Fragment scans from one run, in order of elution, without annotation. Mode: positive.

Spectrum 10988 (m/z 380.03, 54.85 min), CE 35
311.93|999

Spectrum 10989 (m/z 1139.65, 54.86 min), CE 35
1121.62|398 1111.58|25 1081.67|999 1081.05|100 1053.66|29 1010.56|47

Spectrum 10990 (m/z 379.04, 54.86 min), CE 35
310.95|999 309.95|312

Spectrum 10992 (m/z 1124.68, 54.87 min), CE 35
1106.64|212 1105.66|240 1096.68|25 1095.67|48 1066.65|842 1065.64|999 1038.65|33 1037.66|29 995.64|59 994.52|65 863.60|24

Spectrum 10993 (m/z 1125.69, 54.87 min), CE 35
1107.68|289 1106.61|114 1097.84|32 1067.64|999 1066.59|611 1039.71|28 996.58|69 995.59|41

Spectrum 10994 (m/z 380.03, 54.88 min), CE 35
311.94|999

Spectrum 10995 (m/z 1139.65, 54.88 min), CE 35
1121.66|347 1111.67|32 1081.64|999 1080.68|50 1053.64|29 1010.56|39

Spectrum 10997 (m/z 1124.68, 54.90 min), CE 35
1106.62|260 1105.65|162 1096.73|30 1095.55|24 1066.68|999 1065.77|892 1038.76|44 1037.63|25 995.60|80 994.60|65 863.49|21

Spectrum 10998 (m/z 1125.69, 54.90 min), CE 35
1107.69|163 1106.66|230 1097.74|28 1096.72|34 1067.63|610 1066.55|999 1039.66|24 1038.48|34 996.52|43 995.59|67

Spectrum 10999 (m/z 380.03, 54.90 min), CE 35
311.91|999

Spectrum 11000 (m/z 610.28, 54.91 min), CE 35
592.30|34 591.24|21 578.20|83 577.26|218 549.33|28 449.22|237 448.27|999 437.24|25 436.12|133 434.16|22 398.27|231 397.28|914 368.23|88 366.34|40 365.26|111 236.19|63 224.19|24 195.13|146 174.23|23

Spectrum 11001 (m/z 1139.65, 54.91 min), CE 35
1121.62|402 1111.68|24 1081.61|999 1053.56|30 1010.55|41

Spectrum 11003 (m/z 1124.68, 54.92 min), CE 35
1106.59|239 1105.65|168 1096.77|47 1095.65|24 1066.62|999 1065.64|620 1038.64|40 995.70|75 994.57|55

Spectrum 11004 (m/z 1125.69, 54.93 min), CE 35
1107.66|203 1106.63|255 1097.70|31 1096.60|40 1067.61|758 1066.63|999 1065.98|171 1039.67|22 1038.69|36 996.67|56 995.63|82 864.53|24

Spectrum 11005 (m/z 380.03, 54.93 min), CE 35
311.89|999

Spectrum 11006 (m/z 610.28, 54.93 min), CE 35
592.39|24 591.43|29 578.42|97 577.32|223 549.26|31 449.24|234 448.22|999 437.22|34 436.13|148 434.30|26 398.31|272 397.24|939 369.19|28 368.23|104 366.27|49 365.25|119 236.15|71 224.20|25 196.11|20 195.19|153 174.19|23

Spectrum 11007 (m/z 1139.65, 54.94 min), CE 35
1121.60|398 1111.71|22 1081.62|999 1080.94|98 1053.62|37 1010.57|40

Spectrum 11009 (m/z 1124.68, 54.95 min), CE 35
1106.64|243 1105.67|217 1096.67|33 1095.64|40 1066.60|999 1065.66|939 1038.62|39 1037.62|31 995.57|70 994.59|75 864.63|23 863.46|26

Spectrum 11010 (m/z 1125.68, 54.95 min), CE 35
1107.64|280 1106.64|141 1097.69|54 1096.65|22 1067.69|999 1066.79|784 1065.98|95 1039.63|39 996.72|78 995.63|63

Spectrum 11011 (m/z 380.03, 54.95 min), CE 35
311.96|999

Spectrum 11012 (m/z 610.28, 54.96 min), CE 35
592.28|27 591.34|28 578.32|90 577.32|226 549.32|28 449.29|273 448.24|999 437.19|32 436.22|120 435.54|21 434.28|29 398.29|283 397.32|959 369.29|25 368.24|124 366.26|54 365.27|103 236.17|76 224.19|30 195.12|144 174.18|34

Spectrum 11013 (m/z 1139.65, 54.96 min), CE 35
1121.59|448 1111.80|29 1082.52|22 1081.59|999 1080.93|103 1053.55|42 1010.54|44

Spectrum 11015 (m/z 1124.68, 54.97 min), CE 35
1106.66|231 1105.70|218 1096.76|35 1095.68|30 1066.62|932 1065.68|999 1038.73|35 1037.66|38 995.60|60 994.58|77

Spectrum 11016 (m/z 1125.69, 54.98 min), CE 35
1107.69|177 1106.69|223 1097.69|24 1096.68|33 1067.64|619 1066.60|999 1039.75|28 1038.68|28 996.64|45 995.63|66

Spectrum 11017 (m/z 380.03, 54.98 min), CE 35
311.99|999

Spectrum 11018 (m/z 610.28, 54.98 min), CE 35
592.18|47 578.33|79 577.33|214 549.25|26 449.22|256 448.18|999 437.26|31 436.07|127 434.16|29 398.36|245 397.27|937 368.21|118 366.21|57 365.22|106 336.34|26 236.31|68 224.11|24 195.19|161 174.16|31

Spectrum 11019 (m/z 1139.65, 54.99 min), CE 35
1121.62|355 1121.01|30 1111.56|28 1081.58|999 1053.64|33 1010.59|42

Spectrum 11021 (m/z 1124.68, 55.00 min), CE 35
1106.65|254 1105.68|208 1096.68|40 1095.60|33 1066.64|999 1065.71|902 1038.65|33 1037.65|42 995.60|81 994.65|73 898.52|22 864.60|20

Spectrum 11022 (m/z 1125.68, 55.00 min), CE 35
1107.68|123 1106.66|259 1096.64|41 1067.65|407 1066.74|999 1066.07|141 1038.76|30 996.71|27 995.66|66

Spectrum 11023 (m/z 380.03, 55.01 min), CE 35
311.93|999

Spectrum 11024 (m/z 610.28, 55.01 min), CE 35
592.28|35 591.33|24 578.36|75 577.25|191 549.41|21 449.20|255 448.25|999 437.28|22 436.23|149 434.26|28 413.19|20 398.21|240 397.22|961 369.28|27 368.17|86 366.24|54 365.23|103 348.16|21 236.23|71 224.18|27 195.06|157 174.23|28

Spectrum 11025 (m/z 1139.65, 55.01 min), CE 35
1121.68|378 1111.70|24 1081.60|999 1053.64|24 1010.53|41

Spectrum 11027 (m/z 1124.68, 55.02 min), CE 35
1106.66|235 1105.69|210 1096.68|26 1095.61|29 1066.63|999 1065.70|885 1038.64|33 1037.68|30 995.70|68 994.59|70 863.55|24

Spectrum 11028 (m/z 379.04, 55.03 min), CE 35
311.00|999 310.01|319

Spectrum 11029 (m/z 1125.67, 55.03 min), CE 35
1107.67|200 1106.61|242 1097.75|28 1096.65|46 1067.71|641 1066.85|999 1066.16|244 1039.82|22 1038.85|33 996.64|60 995.65|79 864.51|25

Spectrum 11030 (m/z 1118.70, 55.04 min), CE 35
908.18|950 877.72|953 668.27|999

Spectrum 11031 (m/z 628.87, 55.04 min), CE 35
612.43|35 611.46|282 610.32|999 608.28|158 596.23|30 583.21|38 545.91|26 480.37|28 479.59|48 478.26|60 463.21|125 418.16|48 417.36|54 416.28|315 415.19|263 414.32|80 413.44|55 383.45|36 382.23|91 381.24|36 375.15|27 374.46|30 321.29|41 291.22|48 253.12|30 241.35|23 198.28|27 195.22|86

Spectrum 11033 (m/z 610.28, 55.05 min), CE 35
592.24|36 591.10|21 578.24|152 577.29|205 449.32|365 448.20|999 437.26|30 436.20|123 434.09|24 398.23|366 397.24|976 369.31|39 368.15|91 366.30|46 365.21|95 236.24|60 224.30|30 196.13|32 195.08|164

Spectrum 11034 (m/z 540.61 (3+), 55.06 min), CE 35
1066.66|340 808.63|171 736.46|999 679.95|917 625.92|403 522.16|193 516.15|411 504.98|768 491.68|412 473.23|560 466.06|282 462.34|135 441.20|147 439.26|643 404.99|183 309.35|245

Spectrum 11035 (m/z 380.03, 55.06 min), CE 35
311.92|999

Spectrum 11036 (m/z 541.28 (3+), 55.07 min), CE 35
736.80|999 680.47|32 583.04|21 525.86|36 509.83|61 497.68|21 491.46|106

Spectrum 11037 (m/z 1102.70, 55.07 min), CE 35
1084.63|401 1083.63|194 1074.60|49 1044.47|143 1043.57|106 989.59|41 971.44|66 970.53|35 893.44|58 892.37|114 891.48|57 745.33|38 666.31|636 665.27|999 648.40|204 647.31|266 632.35|38 608.32|54 607.26|97 598.31|32 536.20|30 504.26|50 487.42|40 486.29|197 485.33|260 391.29|40 372.29|31 339.16|85

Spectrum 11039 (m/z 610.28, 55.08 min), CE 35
592.21|30 591.26|25 578.33|103 577.30|238 449.22|260 448.20|999 437.32|23 436.19|158 434.26|25 398.32|255 397.26|983 369.24|21 368.20|108 366.29|37 365.29|95 348.22|21 236.21|63 224.19|26 195.16|147 174.23|22

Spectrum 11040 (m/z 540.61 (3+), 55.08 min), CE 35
994.45|64 930.43|57 872.46|123 784.16|33 736.89|999 736.20|484 728.49|110 680.33|21 514.60|31 509.70|214 501.18|31 497.57|136 491.22|31 482.47|111 481.30|38 378.80|71 307.99|100 267.57|21

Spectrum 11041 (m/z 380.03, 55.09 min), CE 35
311.91|999

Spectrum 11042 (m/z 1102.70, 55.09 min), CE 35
1084.55|523 1083.50|147 1044.50|288 1043.40|107 989.57|55 988.34|57 971.37|104 893.51|52 892.52|168 891.64|92 875.50|43 874.53|67 745.31|50 666.38|921 665.29|999 648.33|260 647.23|312 633.45|43 608.35|103 607.29|119 536.19|38 505.19|39 504.24|94 487.33|51 486.32|283 485.27|265 372.06|46 339.18|46

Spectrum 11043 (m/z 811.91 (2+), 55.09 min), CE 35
1223.57|50 1222.59|49 1221.75|45 1166.60|104 1165.58|148 1164.74|102 1067.46|30 1066.57|70 1065.60|50 995.52|39 994.50|21 802.30|90 794.77|46 793.80|114 789.57|27 788.63|243 738.49|22 737.55|543 736.75|999 728.72|31 727.87|23 723.09|152 681.01|237 680.26|460 666.44|153 308.23|25

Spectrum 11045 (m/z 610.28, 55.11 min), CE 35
592.28|28 591.26|24 578.41|104 577.33|224 449.27|326 448.18|999 437.10|40 436.07|130 434.25|24 398.29|294 397.26|939 380.28|21 369.29|25 368.22|102 366.30|44 365.30|117 348.32|23 236.17|67 224.21|28 196.19|20 195.09|160 174.22|33

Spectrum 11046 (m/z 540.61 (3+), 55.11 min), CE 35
1065.25|367 872.82|201 813.12|175 809.40|857 802.11|469 736.98|684 736.37|984 719.45|387 680.42|533 583.43|999 512.22|114 497.47|246 482.96|295 249.41|77

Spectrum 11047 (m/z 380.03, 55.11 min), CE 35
311.97|999

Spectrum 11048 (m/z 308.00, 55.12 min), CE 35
280.00|999 265.95|513 245.10|134 244.08|872 237.99|34 223.11|30 209.20|77 208.08|85 202.07|288 180.18|41 175.03|92

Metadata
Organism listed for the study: Brassica oleracea var. capitata
Mass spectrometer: LTQ-FT (Thermo Fisher Scientific)
Run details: organism: Brassica oleracea var. capitata; tissue: leaf; cultivar: YR Seisyun
Dataset: Effect of compost for cabbage metabolites
Repository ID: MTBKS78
